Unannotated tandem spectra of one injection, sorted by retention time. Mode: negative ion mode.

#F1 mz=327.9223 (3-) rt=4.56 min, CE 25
# 33-100%
191.9466
# 8-33%
145.7993,150.6961,174.9560,213.8480,282.2527,386.1127,530.4581,738.6276,749.9074
# 0-8%
90.3720,108.8987,189.0099,232.3041,315.9094

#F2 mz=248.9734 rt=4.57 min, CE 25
# 33-100%
112.9849,248.9740
# 8-33%
180.9114,180.9223

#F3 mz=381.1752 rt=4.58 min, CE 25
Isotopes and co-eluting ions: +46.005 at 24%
# 33-100%
116.9279,381.1753
# 8-33%
174.9563,216.1106
# 0-8%
115.9200,141.0474,167.8571,210.0214,244.8946,262.2990,312.8510,369.1753

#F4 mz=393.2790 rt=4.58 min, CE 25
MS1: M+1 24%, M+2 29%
# 33-100%
89.0238,174.9558,189.0089,262.9373,325.1849

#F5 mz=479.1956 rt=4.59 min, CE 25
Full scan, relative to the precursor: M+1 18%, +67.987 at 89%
# 33-100%
411.2078
# 8-33%
174.9557,274.9055
# 0-8%
146.9605,214.0014

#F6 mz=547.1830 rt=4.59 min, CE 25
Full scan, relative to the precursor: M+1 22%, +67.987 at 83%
# 33-100%
174.9559,411.2081
# 8-33%
274.9044,342.8934
# 0-8%
146.9614,326.9193,386.9675

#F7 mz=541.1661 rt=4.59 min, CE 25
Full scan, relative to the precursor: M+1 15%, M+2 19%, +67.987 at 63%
# 33-100%
174.9558,411.2076,541.1663
# 8-33%
146.9607,213.9518,268.8878,473.2737

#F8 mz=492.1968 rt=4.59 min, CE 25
# 33-100%
149.1096,170.8710,174.9569,180.9368,212.2699,288.9382,302.7502,309.3835,375.1778,419.1670,492.2037

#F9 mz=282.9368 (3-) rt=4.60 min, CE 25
# 33-100%
146.9608,214.9485
# 8-33%
103.1421,108.3145,146.9827,148.9567,152.9781,203.3214,251.0644,273.4598

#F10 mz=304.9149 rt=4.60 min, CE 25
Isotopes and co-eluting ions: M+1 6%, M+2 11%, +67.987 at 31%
# 33-100%
174.9559
# 8-33%
146.9608

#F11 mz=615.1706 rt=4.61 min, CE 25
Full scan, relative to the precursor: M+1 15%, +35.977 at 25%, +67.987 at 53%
# 33-100%
174.9555,411.2073
# 8-33%
216.0357,242.9439,479.1953
# 0-8%
95.9604,140.8171,319.3297,335.6588,612.4930

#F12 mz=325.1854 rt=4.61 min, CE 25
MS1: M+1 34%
# 33-100%
325.1844
# 8-33%
146.9605,174.9554,189.0082
# 0-8%
104.9530,126.9046,144.9424

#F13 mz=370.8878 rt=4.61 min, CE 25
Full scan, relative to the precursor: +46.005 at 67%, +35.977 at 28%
# 33-100%
166.9234,174.9556
# 8-33%
214.4662,234.9118,298.4814

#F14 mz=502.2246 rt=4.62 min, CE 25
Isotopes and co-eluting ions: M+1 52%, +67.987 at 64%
# 33-100%
174.9560,190.9642,304.9146,385.2064
# 8-33%
79.1001,391.1087,398.6855,429.1987,502.2276

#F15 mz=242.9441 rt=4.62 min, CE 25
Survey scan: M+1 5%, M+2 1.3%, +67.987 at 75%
# 33-100%
174.9559
# 8-33%
146.9608

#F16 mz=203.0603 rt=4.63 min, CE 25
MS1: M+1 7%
# 33-100%
161.0130
# 8-33%
118.9656,203.0604
# 0-8%
114.9379,156.9987,158.9974

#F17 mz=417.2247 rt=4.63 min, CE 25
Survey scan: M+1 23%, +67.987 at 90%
# 33-100%
212.9322,280.9205,417.2205
# 8-33%
75.8957,112.9848,217.9593,250.7754,281.2497,302.9355,349.2380,356.3236,373.1611

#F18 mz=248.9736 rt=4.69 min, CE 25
# 33-100%
112.9849,248.9740
# 8-33%
180.9118,180.9226

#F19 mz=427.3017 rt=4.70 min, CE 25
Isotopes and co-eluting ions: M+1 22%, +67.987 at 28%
# 33-100%
349.3255,393.3147
# 8-33%
112.9852,174.9550,214.7957,291.8845,359.6505,381.3102

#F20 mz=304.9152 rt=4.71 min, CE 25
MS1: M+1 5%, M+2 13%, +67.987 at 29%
# 33-100%
174.9559
# 8-33%
146.9607

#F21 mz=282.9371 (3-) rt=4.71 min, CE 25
# 33-100%
146.9609
# 8-33%
148.9579,152.9784,174.9562,214.9489,214.9845,217.2642,254.9139,360.5543
# 0-8%
79.5058

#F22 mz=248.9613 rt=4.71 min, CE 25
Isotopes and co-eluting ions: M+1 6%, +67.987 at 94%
# 33-100%
112.9849
# 8-33%
180.9119,180.9234

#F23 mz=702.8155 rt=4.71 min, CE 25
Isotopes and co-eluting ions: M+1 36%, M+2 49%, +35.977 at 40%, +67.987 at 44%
# 33-100%
112.9849,213.7910,278.9171,294.8835,304.9155,346.9078
# 8-33%
105.9225,301.9046,313.0582,419.1559,615.2307

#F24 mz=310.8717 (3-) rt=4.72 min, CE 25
# 33-100%
174.9559
# 8-33%
242.9441

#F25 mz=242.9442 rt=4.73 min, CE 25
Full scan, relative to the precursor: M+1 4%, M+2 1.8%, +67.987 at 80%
# 33-100%
174.9559
# 8-33%
146.9608

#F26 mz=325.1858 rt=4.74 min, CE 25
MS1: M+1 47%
# 33-100%
325.1845
# 8-33%
126.9039,174.9563,189.0080
# 0-8%
77.0100,104.9534,144.9037,146.9612,150.0603,188.9494,223.1446,256.8640,301.9479

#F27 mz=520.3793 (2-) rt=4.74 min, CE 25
# 33-100%
112.9850,180.9731,248.9605,316.8884,520.3799
# 8-33%
77.7575,131.1705,188.3944,243.2793,248.9007,316.9480,338.8803,350.1716,384.8746,406.8672,478.0549,737.0404

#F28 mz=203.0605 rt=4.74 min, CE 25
# 33-100%
161.0129
# 8-33%
118.9656,203.0604
# 0-8%
114.9380,156.9989

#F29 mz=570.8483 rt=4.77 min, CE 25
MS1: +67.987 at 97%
# 33-100%
174.9557,304.9153
# 8-33%
124.1529,215.0839,434.8736

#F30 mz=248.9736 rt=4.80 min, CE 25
# 33-100%
112.9849,248.9740
# 8-33%
180.9118
# 0-8%
180.9231

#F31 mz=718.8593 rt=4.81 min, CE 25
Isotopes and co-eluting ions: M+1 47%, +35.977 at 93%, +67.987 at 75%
# 33-100%
112.9852,174.9561,217.9527,242.9431,310.9299
# 8-33%
81.0222,354.3466,378.8645,378.9214

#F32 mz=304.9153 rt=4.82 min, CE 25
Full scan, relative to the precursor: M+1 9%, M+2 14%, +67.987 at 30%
# 33-100%
174.9559
# 8-33%
146.9608

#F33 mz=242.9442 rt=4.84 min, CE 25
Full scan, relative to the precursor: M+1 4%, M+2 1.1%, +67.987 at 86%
# 33-100%
174.9559
# 8-33%
146.9608

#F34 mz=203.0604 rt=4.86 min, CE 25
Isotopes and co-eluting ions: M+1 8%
# 33-100%
161.0129
# 8-33%
114.9380,118.9656,203.0603
# 0-8%
156.9988,158.9972

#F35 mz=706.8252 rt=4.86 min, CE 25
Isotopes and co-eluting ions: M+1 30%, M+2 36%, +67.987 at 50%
# 33-100%
112.9848,174.9557,304.9144,434.8748
# 8-33%
112.0704,121.9974,158.9746,192.7983,277.7116,377.2917,473.1951

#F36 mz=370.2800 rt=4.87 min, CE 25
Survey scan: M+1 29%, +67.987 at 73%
# 33-100%
166.9244,174.9564
# 8-33%
107.5810,132.2577,179.5191,234.9119

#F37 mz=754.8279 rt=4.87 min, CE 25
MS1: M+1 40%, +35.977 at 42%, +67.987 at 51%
# 33-100%
112.9848,217.9503,278.9164,346.9026,414.8904
# 8-33%
126.1664,202.2393

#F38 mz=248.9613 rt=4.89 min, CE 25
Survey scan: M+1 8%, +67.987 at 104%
# 33-100%
112.9849
# 8-33%
180.9120,180.9234

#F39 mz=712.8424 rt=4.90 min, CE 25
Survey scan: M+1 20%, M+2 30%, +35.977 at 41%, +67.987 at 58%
# 33-100%
304.9153
# 8-33%
102.9557,112.9847,129.1134,174.9563,213.9009,372.9036

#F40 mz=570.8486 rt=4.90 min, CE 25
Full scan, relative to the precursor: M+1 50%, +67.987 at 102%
# 33-100%
174.9564,304.9156,434.8763
# 8-33%
112.9853,259.1588

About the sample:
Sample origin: Homo sapiens
Acquired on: ABI Sciex 6600 TripleTOF
Run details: genotype: circLARP2 knockout; material: Cultured cells; strain: PLC/PRF/5 (PLC) hepatocellular carcinoma cell line; chromatography: HILIC; ACQUITY UPLC BEH Amide (100 x 2.1mm,1.7um)
Dataset: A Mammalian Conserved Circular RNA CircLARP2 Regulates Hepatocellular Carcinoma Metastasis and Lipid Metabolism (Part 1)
